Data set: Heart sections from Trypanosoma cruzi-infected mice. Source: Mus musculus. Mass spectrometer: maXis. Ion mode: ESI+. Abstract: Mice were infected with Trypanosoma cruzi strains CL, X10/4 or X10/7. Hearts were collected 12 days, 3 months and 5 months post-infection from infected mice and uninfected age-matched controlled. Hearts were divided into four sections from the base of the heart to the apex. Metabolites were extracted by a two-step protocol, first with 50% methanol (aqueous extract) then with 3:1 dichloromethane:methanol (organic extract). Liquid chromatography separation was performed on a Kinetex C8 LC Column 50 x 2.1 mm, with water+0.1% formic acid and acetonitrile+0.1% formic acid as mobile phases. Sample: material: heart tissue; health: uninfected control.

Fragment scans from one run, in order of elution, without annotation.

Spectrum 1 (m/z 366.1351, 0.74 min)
84.045 : 18, 99.028 : 19, 110.038 : 8, 117.040 : 5, 137.047 : 100, 138.050 : 7, 160.006 : 7, 210.999 : 5, 220.069 : 8, 366.135 : 7

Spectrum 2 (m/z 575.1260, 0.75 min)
104.107 : 13, 135.034 : 12, 136.065 : 17, 137.046 : 100, 138.048 : 28, 174.042 : 13, 211.999 : 14, 219.055 : 13, 307.043 : 98, 465.348 : 13

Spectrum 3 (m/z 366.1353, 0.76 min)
84.045 : 8, 89.006 : 6, 110.038 : 13, 119.093 : 6, 125.022 : 12, 130.052 : 11, 137.048 : 100, 192.980 : 6, 217.063 : 9, 221.071 : 6

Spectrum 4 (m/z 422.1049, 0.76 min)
86.993 : 6, 137.048 : 100, 177.035 : 6, 193.005 : 10, 211.015 : 28, 229.029 : 29, 230.031 : 6, 311.035 : 8, 329.041 : 33, 330.054 : 7

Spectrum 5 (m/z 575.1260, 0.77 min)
97.030 : 12, 112.077 : 12, 112.105 : 13, 130.052 : 15, 136.062 : 56, 137.049 : 99, 175.005 : 13, 211.011 : 14, 255.117 : 13, 307.047 : 100

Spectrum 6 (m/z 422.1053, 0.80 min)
76.024 : 41, 85.048 : 18, 130.054 : 17, 137.048 : 96, 190.963 : 18, 193.004 : 65, 211.015 : 100, 229.027 : 73, 311.038 : 26, 329.044 : 53

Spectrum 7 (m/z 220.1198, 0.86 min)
90.058 : 31, 96.081 : 24, 98.026 : 100, 124.077 : 87, 130.066 : 52, 132.047 : 49, 138.995 : 24, 179.010 : 24, 205.175 : 25, 220.122 : 54

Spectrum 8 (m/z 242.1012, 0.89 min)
84.085 : 100, 100.111 : 53, 108.999 : 31, 116.105 : 27, 149.096 : 27, 172.957 : 24, 190.952 : 24, 196.102 : 45, 213.168 : 33, 216.986 : 24

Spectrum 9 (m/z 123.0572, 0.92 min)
78.035 : 11, 80.052 : 58, 81.055 : 4, 96.047 : 18, 106.030 : 4, 123.057 : 100

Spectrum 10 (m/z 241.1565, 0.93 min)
84.084 : 35, 98.959 : 24, 107.959 : 26, 116.006 : 27, 155.059 : 25, 157.065 : 44, 161.897 : 27, 196.112 : 28, 211.014 : 29, 241.158 : 100

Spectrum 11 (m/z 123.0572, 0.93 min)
78.036 : 13, 79.044 : 7, 80.052 : 87, 96.047 : 16, 106.035 : 4, 123.058 : 100

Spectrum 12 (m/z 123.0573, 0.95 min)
78.035 : 14, 80.052 : 86, 81.055 : 5, 96.046 : 27, 123.057 : 100

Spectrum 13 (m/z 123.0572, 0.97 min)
78.036 : 10, 80.052 : 82, 81.054 : 4, 96.046 : 19, 106.031 : 4, 123.057 : 100

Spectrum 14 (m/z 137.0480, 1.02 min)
79.057 : 9, 82.044 : 5, 110.036 : 27, 112.055 : 7, 119.037 : 37, 128.041 : 3, 137.049 : 100

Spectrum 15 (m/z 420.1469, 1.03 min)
76.022 : 20, 83.087 : 14, 84.046 : 100, 86.992 : 24, 88.024 : 14, 116.020 : 13, 130.049 : 31, 162.027 : 14, 164.019 : 13, 177.034 : 70

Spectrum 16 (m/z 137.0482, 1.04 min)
82.040 : 8, 94.040 : 6, 110.035 : 15, 111.039 : 12, 118.922 : 14, 119.037 : 25, 137.048 : 100

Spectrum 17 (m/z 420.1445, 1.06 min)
76.024 : 50, 84.047 : 100, 85.043 : 33, 97.070 : 56, 130.054 : 84, 131.047 : 31, 162.024 : 73, 177.036 : 53, 188.076 : 59, 291.097 : 41

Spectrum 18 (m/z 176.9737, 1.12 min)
78.997 : 19, 97.066 : 17, 102.976 : 15, 108.959 : 16, 130.068 : 100, 131.073 : 34, 135.000 : 12, 149.014 : 21, 150.059 : 13, 158.070 : 33

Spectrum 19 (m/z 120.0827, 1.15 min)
79.058 : 9, 93.067 : 10, 102.047 : 10, 103.056 : 100, 105.045 : 10, 105.879 : 5, 120.082 : 64

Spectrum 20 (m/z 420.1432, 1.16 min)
76.025 : 59, 84.047 : 76, 85.045 : 46, 97.066 : 34, 116.019 : 59, 130.054 : 57, 142.035 : 27, 177.034 : 100, 308.097 : 41, 420.141 : 42

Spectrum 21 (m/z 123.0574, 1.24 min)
78.037 : 11, 80.051 : 47, 96.047 : 21, 106.030 : 3, 123.057 : 100

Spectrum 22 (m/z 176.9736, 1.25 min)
84.962 : 16, 88.956 : 17, 118.944 : 10, 125.005 : 9, 130.047 : 10, 130.068 : 100, 133.057 : 8, 135.004 : 8, 158.060 : 37, 167.035 : 12

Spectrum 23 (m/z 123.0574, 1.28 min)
78.035 : 5, 80.052 : 83, 96.046 : 25, 106.031 : 3, 123.058 : 100

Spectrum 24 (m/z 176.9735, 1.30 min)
88.955 : 10, 95.061 : 9, 125.962 : 9, 130.067 : 100, 131.024 : 11, 132.048 : 9, 149.016 : 20, 153.013 : 10, 158.061 : 38, 169.022 : 10

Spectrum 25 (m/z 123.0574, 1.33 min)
78.036 : 13, 80.052 : 48, 96.047 : 12, 123.057 : 100

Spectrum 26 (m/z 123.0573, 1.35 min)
78.036 : 14, 80.051 : 73, 96.047 : 23, 123.057 : 100

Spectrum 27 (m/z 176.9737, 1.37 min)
95.088 : 10, 97.011 : 14, 116.989 : 9, 121.032 : 9, 130.068 : 100, 131.071 : 25, 152.957 : 9, 156.975 : 10, 158.062 : 49, 172.954 : 9

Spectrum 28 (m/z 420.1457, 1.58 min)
76.025 : 59, 84.046 : 100, 85.040 : 35, 97.066 : 40, 130.055 : 69, 131.046 : 40, 145.063 : 44, 177.036 : 67, 188.077 : 30, 420.145 : 49

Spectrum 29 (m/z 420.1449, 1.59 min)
76.024 : 71, 84.048 : 75, 85.043 : 100, 97.066 : 42, 113.037 : 38, 130.055 : 56, 131.047 : 72, 179.048 : 56, 308.091 : 34, 420.143 : 64

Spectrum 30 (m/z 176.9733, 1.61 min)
90.951 : 12, 130.068 : 100, 132.959 : 14, 135.004 : 13, 144.980 : 10, 152.986 : 10, 157.992 : 13, 158.018 : 13, 158.062 : 78, 165.009 : 10

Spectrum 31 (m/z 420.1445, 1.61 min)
76.024 : 48, 79.056 : 24, 84.047 : 100, 85.042 : 23, 113.059 : 23, 130.051 : 33, 131.049 : 28, 162.027 : 50, 177.035 : 63, 420.141 : 33

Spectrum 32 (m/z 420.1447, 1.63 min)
76.025 : 57, 84.047 : 100, 85.043 : 70, 97.068 : 69, 131.048 : 42, 160.006 : 29, 177.032 : 87, 179.050 : 38, 187.192 : 50, 420.145 : 78

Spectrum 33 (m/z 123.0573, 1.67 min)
78.036 : 13, 80.052 : 73, 96.046 : 21, 123.058 : 100

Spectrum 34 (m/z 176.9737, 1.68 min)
91.056 : 16, 105.941 : 10, 115.997 : 13, 130.066 : 100, 131.022 : 17, 131.070 : 28, 132.075 : 11, 148.080 : 13, 158.061 : 47, 159.095 : 14

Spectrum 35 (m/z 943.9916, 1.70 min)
185.946 : 14, 278.086 : 15, 307.042 : 13, 421.937 : 14, 478.883 : 13, 515.073 : 15, 628.842 : 13, 658.889 : 14, 719.841 : 13, 943.997 : 100

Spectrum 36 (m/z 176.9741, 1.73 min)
77.042 : 10, 85.033 : 7, 91.055 : 8, 97.008 : 13, 119.049 : 12, 128.952 : 7, 130.066 : 100, 131.064 : 11, 146.060 : 6, 158.060 : 37

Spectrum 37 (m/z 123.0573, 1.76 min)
78.034 : 3, 80.052 : 57, 96.048 : 12, 105.050 : 2, 106.030 : 6, 123.057 : 100

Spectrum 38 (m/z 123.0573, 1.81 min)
78.038 : 10, 80.052 : 66, 96.047 : 7, 106.031 : 7, 123.057 : 100

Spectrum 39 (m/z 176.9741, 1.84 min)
83.015 : 7, 84.960 : 11, 88.954 : 10, 90.948 : 7, 93.024 : 8, 108.960 : 8, 130.066 : 100, 131.005 : 11, 149.065 : 7, 158.058 : 14

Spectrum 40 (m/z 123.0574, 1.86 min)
80.052 : 79, 96.046 : 11, 123.057 : 100

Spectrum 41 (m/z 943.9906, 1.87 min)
199.987 : 13, 242.102 : 16, 350.869 : 21, 565.490 : 13, 582.945 : 14, 607.452 : 20, 663.887 : 16, 773.905 : 12, 800.318 : 15, 943.988 : 100

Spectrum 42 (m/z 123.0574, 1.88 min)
78.036 : 8, 79.045 : 3, 80.052 : 63, 96.047 : 11, 105.047 : 4, 107.030 : 3, 123.057 : 100

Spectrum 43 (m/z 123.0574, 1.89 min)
78.036 : 6, 80.051 : 60, 95.051 : 3, 96.046 : 19, 105.075 : 4, 106.021 : 2, 123.057 : 100

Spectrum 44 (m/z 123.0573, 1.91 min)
78.036 : 14, 80.051 : 80, 81.053 : 3, 96.048 : 18, 123.056 : 100

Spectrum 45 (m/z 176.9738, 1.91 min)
90.949 : 11, 106.055 : 7, 107.958 : 7, 119.052 : 10, 125.009 : 8, 130.068 : 100, 131.068 : 8, 149.020 : 7, 150.031 : 9, 158.065 : 17

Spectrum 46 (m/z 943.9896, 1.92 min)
95.087 : 14, 160.080 : 13, 247.977 : 15, 347.016 : 12, 370.014 : 11, 418.028 : 13, 505.394 : 10, 537.365 : 15, 928.840 : 10, 943.996 : 100

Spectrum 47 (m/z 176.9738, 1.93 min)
97.012 : 13, 99.048 : 7, 115.025 : 8, 125.019 : 7, 126.972 : 9, 128.955 : 8, 129.996 : 7, 130.067 : 100, 158.063 : 41, 159.067 : 12

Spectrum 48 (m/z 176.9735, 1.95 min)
78.997 : 6, 89.938 : 9, 103.056 : 7, 114.999 : 7, 116.995 : 13, 120.057 : 10, 130.067 : 100, 131.071 : 6, 158.061 : 19, 161.946 : 8

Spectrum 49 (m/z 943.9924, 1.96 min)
80.950 : 12, 334.060 : 10, 449.202 : 10, 489.306 : 13, 524.206 : 11, 586.493 : 10, 632.772 : 10, 714.469 : 13, 899.722 : 13, 943.990 : 100

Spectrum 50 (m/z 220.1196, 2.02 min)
81.073 : 17, 84.962 : 13, 85.067 : 16, 90.057 : 39, 95.051 : 16, 98.025 : 13, 124.076 : 30, 184.100 : 21, 202.110 : 27, 220.121 : 100

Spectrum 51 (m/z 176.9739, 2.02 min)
81.050 : 7, 84.962 : 11, 90.951 : 33, 99.006 : 7, 103.056 : 13, 105.018 : 8, 128.952 : 11, 130.067 : 100, 158.065 : 23, 159.064 : 9

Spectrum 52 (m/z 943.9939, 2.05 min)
329.015 : 16, 365.090 : 14, 388.342 : 16, 499.083 : 13, 543.276 : 18, 590.088 : 13, 609.852 : 12, 618.971 : 12, 631.941 : 13, 943.987 : 100

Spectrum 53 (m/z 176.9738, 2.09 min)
79.056 : 7, 84.959 : 8, 91.055 : 11, 97.063 : 8, 120.043 : 8, 124.079 : 10, 130.066 : 100, 143.035 : 11, 148.076 : 9, 158.062 : 51

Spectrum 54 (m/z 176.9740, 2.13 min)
90.949 : 18, 91.054 : 9, 103.063 : 10, 106.065 : 9, 128.953 : 15, 130.065 : 100, 131.069 : 25, 134.981 : 9, 149.016 : 9, 158.061 : 15

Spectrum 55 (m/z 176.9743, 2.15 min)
79.060 : 6, 91.057 : 16, 91.961 : 6, 98.979 : 8, 99.937 : 7, 119.051 : 10, 130.066 : 100, 131.071 : 9, 136.937 : 6, 149.032 : 7

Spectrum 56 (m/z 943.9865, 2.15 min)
104.109 : 10, 141.042 : 10, 159.036 : 10, 205.027 : 9, 352.053 : 11, 507.896 : 13, 692.311 : 9, 726.129 : 9, 736.661 : 9, 943.992 : 100

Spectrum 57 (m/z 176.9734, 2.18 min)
82.982 : 7, 86.006 : 7, 90.949 : 11, 91.053 : 8, 97.011 : 11, 98.075 : 9, 117.080 : 7, 130.066 : 100, 131.069 : 17, 158.060 : 12

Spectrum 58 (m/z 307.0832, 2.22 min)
84.046 : 38, 84.083 : 42, 107.038 : 17, 110.038 : 14, 119.035 : 17, 128.050 : 14, 135.031 : 41, 136.064 : 98, 152.058 : 100, 153.044 : 88

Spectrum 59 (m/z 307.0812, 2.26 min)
76.023 : 19, 84.047 : 24, 84.082 : 38, 128.051 : 15, 135.033 : 21, 136.064 : 100, 137.051 : 11, 152.058 : 49, 153.044 : 39, 233.059 : 19

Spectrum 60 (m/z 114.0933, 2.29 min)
79.058 : 17, 81.056 : 5, 90.951 : 8, 96.083 : 14, 97.068 : 4, 100.947 : 7, 108.961 : 9, 114.094 : 100

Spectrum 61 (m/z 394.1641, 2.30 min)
76.024 : 54, 84.046 : 100, 84.082 : 29, 116.019 : 27, 117.039 : 68, 130.051 : 26, 162.023 : 39, 179.053 : 19, 245.100 : 25, 394.166 : 16

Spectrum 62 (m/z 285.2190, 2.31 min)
81.072 : 66, 84.046 : 21, 84.083 : 30, 100.078 : 16, 110.074 : 15, 123.118 : 46, 166.124 : 22, 184.137 : 53, 212.132 : 24, 285.219 : 100

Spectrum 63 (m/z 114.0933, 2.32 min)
79.056 : 11, 86.100 : 4, 90.948 : 3, 95.051 : 3, 96.084 : 12, 97.067 : 4, 100.944 : 2, 105.047 : 4, 108.961 : 1, 114.093 : 100

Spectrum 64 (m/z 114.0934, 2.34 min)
79.055 : 22, 86.099 : 1, 90.949 : 4, 95.052 : 2, 96.083 : 14, 97.066 : 6, 108.961 : 1, 114.094 : 100

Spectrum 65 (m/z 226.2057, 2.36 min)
81.072 : 79, 82.076 : 28, 84.083 : 42, 114.093 : 100, 123.120 : 55, 139.118 : 23, 193.173 : 37, 211.183 : 85, 212.181 : 18, 226.206 : 48

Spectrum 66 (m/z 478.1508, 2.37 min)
76.023 : 49, 84.047 : 100, 84.083 : 39, 85.041 : 51, 111.046 : 27, 116.018 : 26, 130.051 : 37, 131.048 : 35, 177.035 : 60, 478.154 : 31

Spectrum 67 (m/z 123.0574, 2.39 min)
78.034 : 8, 80.051 : 100, 82.068 : 4, 83.063 : 5, 96.045 : 28, 105.047 : 5, 106.032 : 5, 123.057 : 99

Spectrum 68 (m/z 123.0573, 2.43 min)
78.037 : 12, 80.051 : 99, 81.054 : 6, 81.072 : 4, 95.050 : 6, 96.046 : 16, 106.031 : 6, 123.057 : 100

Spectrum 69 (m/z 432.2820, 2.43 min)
84.046 : 57, 84.083 : 56, 86.099 : 85, 89.062 : 94, 125.002 : 54, 133.088 : 41, 177.114 : 45, 184.077 : 51, 415.257 : 100, 432.283 : 45

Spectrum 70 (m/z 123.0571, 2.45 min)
78.037 : 9, 80.051 : 52, 81.052 : 2, 96.046 : 11, 96.083 : 2, 105.046 : 2, 110.021 : 3, 123.057 : 100

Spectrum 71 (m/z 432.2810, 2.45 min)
79.058 : 23, 84.047 : 39, 84.084 : 60, 86.098 : 65, 89.061 : 100, 91.057 : 31, 127.035 : 19, 184.075 : 45, 415.258 : 83, 432.280 : 46

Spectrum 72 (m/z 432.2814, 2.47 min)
76.025 : 19, 81.072 : 19, 84.047 : 52, 86.099 : 100, 89.063 : 23, 105.073 : 22, 120.084 : 22, 145.067 : 22, 184.075 : 68, 415.257 : 20

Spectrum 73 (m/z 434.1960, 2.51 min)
76.023 : 20, 84.046 : 49, 86.098 : 55, 98.986 : 18, 104.109 : 31, 116.019 : 25, 125.003 : 39, 162.025 : 24, 184.076 : 100, 434.198 : 20

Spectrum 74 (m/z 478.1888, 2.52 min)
76.024 : 54, 84.047 : 100, 84.084 : 26, 86.099 : 44, 104.110 : 31, 162.024 : 23, 184.076 : 40, 228.107 : 27, 331.134 : 23, 478.189 : 20

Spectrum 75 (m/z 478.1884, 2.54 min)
76.024 : 71, 84.046 : 100, 86.098 : 47, 125.002 : 57, 153.131 : 50, 162.024 : 31, 184.075 : 59, 228.106 : 36, 246.118 : 30, 331.132 : 31

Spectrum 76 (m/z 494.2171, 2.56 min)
76.023 : 39, 81.072 : 50, 84.047 : 100, 86.098 : 31, 95.087 : 39, 130.051 : 45, 177.035 : 64, 184.075 : 83, 261.130 : 29, 494.216 : 38

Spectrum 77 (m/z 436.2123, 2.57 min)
76.024 : 55, 84.047 : 100, 87.029 : 26, 109.104 : 24, 116.019 : 21, 127.114 : 27, 130.051 : 27, 159.086 : 88, 162.024 : 39, 184.075 : 42

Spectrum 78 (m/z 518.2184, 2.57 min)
76.024 : 59, 81.072 : 25, 84.047 : 100, 116.019 : 40, 123.029 : 25, 130.050 : 40, 142.033 : 28, 162.024 : 33, 184.075 : 42, 518.223 : 26

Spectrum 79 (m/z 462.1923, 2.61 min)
84.047 : 75, 86.099 : 84, 91.056 : 29, 95.089 : 45, 116.019 : 33, 130.052 : 25, 177.035 : 32, 184.073 : 100, 315.140 : 41, 462.196 : 32

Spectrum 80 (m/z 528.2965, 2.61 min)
79.058 : 55, 81.072 : 56, 91.057 : 65, 109.104 : 56, 125.002 : 55, 184.077 : 100, 196.133 : 46, 229.147 : 95, 370.168 : 56, 410.195 : 57

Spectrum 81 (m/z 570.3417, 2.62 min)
86.099 : 45, 98.987 : 5, 104.109 : 33, 125.002 : 38, 184.075 : 100, 185.078 : 5, 552.329 : 6, 570.342 : 14

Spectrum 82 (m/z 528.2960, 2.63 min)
81.072 : 100, 86.098 : 57, 89.065 : 36, 93.072 : 48, 95.052 : 40, 98.986 : 37, 104.109 : 57, 131.050 : 39, 184.073 : 64, 229.146 : 48

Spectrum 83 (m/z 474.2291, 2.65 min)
79.057 : 67, 84.047 : 69, 86.098 : 100, 95.086 : 64, 104.109 : 45, 107.087 : 47, 125.003 : 72, 131.084 : 35, 184.074 : 99, 474.232 : 42

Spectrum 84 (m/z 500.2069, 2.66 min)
81.071 : 18, 84.047 : 100, 85.042 : 36, 91.055 : 29, 105.071 : 36, 130.052 : 36, 131.048 : 46, 177.036 : 33, 268.136 : 20, 500.202 : 16

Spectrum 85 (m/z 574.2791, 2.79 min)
79.056 : 23, 86.099 : 60, 91.056 : 18, 93.071 : 17, 104.109 : 26, 105.110 : 14, 125.002 : 26, 128.063 : 14, 161.100 : 13, 184.075 : 100

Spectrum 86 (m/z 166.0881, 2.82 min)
79.059 : 14, 85.065 : 10, 94.066 : 100, 95.075 : 52, 107.048 : 10, 108.044 : 25, 123.070 : 13, 124.077 : 16, 151.061 : 13, 166.091 : 66

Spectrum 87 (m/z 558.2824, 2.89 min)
79.057 : 24, 86.099 : 68, 91.056 : 21, 93.073 : 15, 98.985 : 23, 104.109 : 25, 119.087 : 18, 124.999 : 29, 184.076 : 100, 556.362 : 27

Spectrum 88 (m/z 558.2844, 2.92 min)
79.056 : 15, 86.099 : 38, 91.056 : 18, 93.072 : 11, 98.986 : 14, 104.109 : 40, 117.072 : 10, 125.001 : 46, 184.076 : 100, 556.362 : 15

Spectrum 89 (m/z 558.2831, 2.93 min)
79.056 : 14, 81.072 : 15, 86.098 : 55, 93.071 : 10, 98.988 : 16, 104.109 : 45, 125.001 : 43, 129.074 : 10, 184.075 : 100, 556.361 : 13

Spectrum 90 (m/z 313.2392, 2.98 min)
83.051 : 46, 91.056 : 53, 92.050 : 96, 93.072 : 95, 95.087 : 97, 108.046 : 46, 109.052 : 43, 141.130 : 100, 156.079 : 54, 295.228 : 63

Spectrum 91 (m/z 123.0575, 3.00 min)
78.038 : 7, 80.051 : 54, 81.058 : 7, 96.048 : 20, 106.029 : 4, 123.057 : 100

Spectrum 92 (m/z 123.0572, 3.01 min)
80.051 : 45, 81.056 : 7, 81.076 : 5, 95.055 : 10, 96.045 : 9, 106.080 : 7, 121.091 : 7, 123.056 : 100

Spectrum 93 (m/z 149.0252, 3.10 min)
93.036 : 22, 95.049 : 3, 111.048 : 12, 121.033 : 65, 131.086 : 5, 149.025 : 100

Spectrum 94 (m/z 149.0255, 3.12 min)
84.084 : 2, 93.035 : 16, 103.055 : 2, 111.045 : 8, 121.035 : 47, 122.019 : 2, 122.037 : 3, 149.025 : 100

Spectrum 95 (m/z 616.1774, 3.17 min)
184.077 : 6, 483.128 : 16, 496.157 : 11, 497.142 : 43, 498.150 : 100, 499.152 : 36, 555.166 : 6, 557.163 : 64, 558.166 : 19, 616.176 : 58

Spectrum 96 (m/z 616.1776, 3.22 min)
483.127 : 15, 484.133 : 7, 496.154 : 8, 497.145 : 36, 498.150 : 100, 499.154 : 32, 500.156 : 5, 557.166 : 65, 558.169 : 24, 616.178 : 63

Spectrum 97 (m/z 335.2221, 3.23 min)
79.058 : 100, 81.072 : 66, 91.054 : 21, 93.071 : 23, 116.069 : 22, 121.066 : 33, 142.088 : 28, 149.060 : 29, 201.092 : 25, 335.224 : 57

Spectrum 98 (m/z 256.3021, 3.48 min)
81.070 : 5, 85.102 : 14, 95.050 : 14, 121.105 : 16, 135.120 : 12, 176.849 : 5, 199.939 : 10, 219.209 : 15, 256.300 : 100

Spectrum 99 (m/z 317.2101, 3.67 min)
81.034 : 14, 83.048 : 15, 91.056 : 44, 92.957 : 13, 102.095 : 13, 107.052 : 14, 117.075 : 13, 148.075 : 17, 151.113 : 20, 317.209 : 100

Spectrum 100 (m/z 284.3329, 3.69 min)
79.055 : 7, 102.946 : 8, 110.963 : 9, 133.090 : 11, 151.076 : 12, 169.095 : 9, 223.017 : 11, 246.902 : 7, 265.102 : 7, 284.333 : 100
